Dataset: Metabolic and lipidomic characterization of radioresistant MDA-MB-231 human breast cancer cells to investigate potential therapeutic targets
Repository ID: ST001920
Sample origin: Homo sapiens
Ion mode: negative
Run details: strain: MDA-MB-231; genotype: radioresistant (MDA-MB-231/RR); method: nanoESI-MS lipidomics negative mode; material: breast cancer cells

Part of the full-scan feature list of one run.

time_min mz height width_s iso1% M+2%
1.38 635.0 2.8e3 3 - -
1.38 864.6 2.7e3 5 - -
1.38 556.5 4.2e3 8 - -
1.38 631.4 3.8e3 5 - -
1.38 818.9 3.7e3 3 - -
1.38 642.2 3.2e3 11 53 -
1.38 626.2 3.0e3 5 - -
1.38 484.2 2.7e3 3 - -
1.39 789.7 6.4e3 1 - -
1.39 582.4 6.3e3 3 - -
1.39 819.3 4.3e3 1 - -
1.39 861.7 4.3e3 2 - -
1.39 835.6 4.0e3 7 - -
1.39 508.6 4.0e3 2 - -
1.39 606.1 3.9e3 3 - -
1.39 567.6 2.8e3 3 - -
1.39 540.4 2.8e3 2 - -
1.39 834.6 4.7e3 2 - -
1.39 863.6 4.6e3 5 57 -
1.39 593.7 4.5e3 1 - -
1.39 1063.1 3.8e3 3 - -
1.39 615.0 3.8e3 12 - -
1.39 1067.9 3.5e3 8 77 -
1.39 598.2 3.0e3 1 - -
1.39 551.9 2.7e3 3 - -
1.39 534.5 6.5e3 4 - -
1.39 766.5 4.3e3 6 - -
1.39 1062.6 3.1e3 20 - -
1.39 1042.6 3.1e3 3 - -
1.39 587.9 4.8e3 4 - -
1.39 863.9 4.5e3 1 - -
1.39 790.6 4.2e3 1 - -
1.39 766.5 3.8e3 5 - -
1.39 1068.1 3.0e3 2 73 -
1.39 722.9 2.8e3 2 - -
1.39 759.5 6.6e3 3 - -
1.39 832.2 3.7e3 21 - -
1.39 776.6 3.6e3 8 - -
1.39 1038.3 3.4e3 2 - -
1.39 791.4 3.4e3 7 - -
1.39 746.6 3.3e3 14 - -
1.39 630.4 3.1e3 3 - -
1.39 1088.9 2.7e3 2 84 -
1.40 887.6 5.6e3 4 - -
1.40 596.4 5.5e3 2 - -
1.40 590.9 3.7e3 3 - -
1.40 764.6 3.5e3 4 - -
1.40 593.2 3.2e3 9 - -
1.40 511.0 4.3e3 5 - -
1.40 552.1 4.0e3 9 - -
1.40 1064.2 3.3e3 6 71 -
1.40 764.5 3.2e3 7 - -
1.40 1063.2 2.9e3 2 - -
1.40 604.7 2.8e3 9 - -
1.40 1067.1 4.3e3 4 - -
1.40 861.5 5.0e3 1 36 -
1.40 762.3 3.3e3 9 - -
1.40 640.1 3.1e3 3 - -
1.41 759.6 7.2e3 6 - -
1.41 583.9 6.9e3 1 - -
1.41 578.5 5.3e3 2 - -
1.41 749.6 4.0e3 5 - -
1.41 639.8 3.5e3 4 - -
1.41 666.2 3.0e3 5 - -
1.41 533.5 2.7e3 3 - -
1.41 577.9 7.1e3 4 - -
1.41 556.9 5.2e3 6 58 -
1.41 591.0 3.5e3 3 - -
1.41 596.1 5.9e3 4 - -
1.41 609.7 5.1e3 2 - -
1.41 538.8 5.0e3 2 - -
1.41 580.4 4.5e3 5 - -
1.41 744.6 3.5e3 6 - -
1.41 888.5 3.4e3 9 - -
1.41 617.0 3.4e3 10 - -
1.41 568.2 6.0e3 6 - -
1.41 582.3 5.9e3 3 - -
1.41 836.5 4.0e3 4 57 -
1.41 1039.4 3.1e3 7 - -
1.41 716.5 3.0e3 6 - -
1.41 718.7 6.3e3 2 71 -
1.41 719.4 3.8e3 1 - -
1.41 836.5 3.6e3 3 63 -
1.41 721.7 3.3e3 2 - -
1.41 816.4 2.8e3 9 - -
1.41 866.4 2.8e3 3 - -
1.42 612.1 7.2e3 16 - -
1.42 616.0 6.4e3 8 - -
1.42 722.6 4.5e3 4 - -
1.42 537.8 4.3e3 2 - -
1.42 631.1 3.7e3 2 - -
1.42 773.6 3.5e3 6 - -
1.42 637.2 2.9e3 8 - -
1.42 831.2 2.7e3 1 - -
1.42 789.4 7.0e3 4 - -
1.42 759.3 5.6e3 4 - -
1.42 589.1 4.2e3 7 - -
1.42 551.0 3.7e3 7 - -
1.42 762.4 3.5e3 2 - -
1.42 887.2 3.3e3 1 - -
